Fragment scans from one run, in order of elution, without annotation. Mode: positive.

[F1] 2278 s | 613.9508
strong (>30%): 353.793 382.055 423.664 424.029 438.751 465.896 507.868 522.913 550.015
medium (5-30%): 369.716 397.145 397.655 480.717 481.067

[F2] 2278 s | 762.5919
strong (>30%): 184.012
medium (5-30%): 185.028 186.029
weak (<5%): 86.080

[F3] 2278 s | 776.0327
strong (>30%): 386.883 428.669 471.083 485.754 512.955 516.845 544.893 554.985 580.926 717.998
medium (5-30%): 401.741 470.758 594.067 607.869

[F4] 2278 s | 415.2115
strong (>30%): 119.038 120.036
medium (5-30%): 346.095
weak (<5%): 71.060 72.962 73.906 90.967 123.055 151.033 345.344 345.667

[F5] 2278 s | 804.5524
strong (>30%): 621.495 745.427
medium (5-30%): 86.058 146.964 184.066 495.232 507.416 551.382 599.528
weak (<5%): 533.445 587.483 607.478

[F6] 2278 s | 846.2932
strong (>30%): 221.088 225.116 239.180 286.273 295.066 299.026
medium (5-30%): 149.162 167.137 183.914 313.206 327.149 354.997 369.279 511.921

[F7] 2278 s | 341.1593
strong (>30%): 72.987 91.043 324.991
medium (5-30%): 54.902 56.969 71.027 81.061 83.041 109.094 285.224
weak (<5%): 75.020 94.958 97.119 281.298

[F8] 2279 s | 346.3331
strong (>30%): 54.900 56.926 66.987 68.997 81.049 94.966 97.035 99.070 120.999 123.063 134.951 246.241 274.254 328.226

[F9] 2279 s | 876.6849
strong (>30%): 184.134
medium (5-30%): 86.063 305.971 313.376 577.572 603.513
weak (<5%): 306.953 449.357

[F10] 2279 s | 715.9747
strong (>30%): 357.803 384.870 385.858 427.952 468.795 469.904 510.916 511.883 515.897 543.975 579.857 580.169 607.130
medium (5-30%): 442.709

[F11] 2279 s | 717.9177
strong (>30%): 184.001 358.703 386.681 428.925 442.785 470.982 485.874 512.936 516.733 523.800 544.849 580.948 593.919 608.049

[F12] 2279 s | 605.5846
strong (>30%): 299.308 346.343 570.594
medium (5-30%): 69.003 71.036 83.016 95.032 121.080 265.196
weak (<5%): 85.034 109.087 111.073 137.107 272.304

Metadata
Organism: Homo sapiens
Mass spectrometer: Orbitrap Eclipse
Method: MS/MS in quadrupole linear ion trap
Material: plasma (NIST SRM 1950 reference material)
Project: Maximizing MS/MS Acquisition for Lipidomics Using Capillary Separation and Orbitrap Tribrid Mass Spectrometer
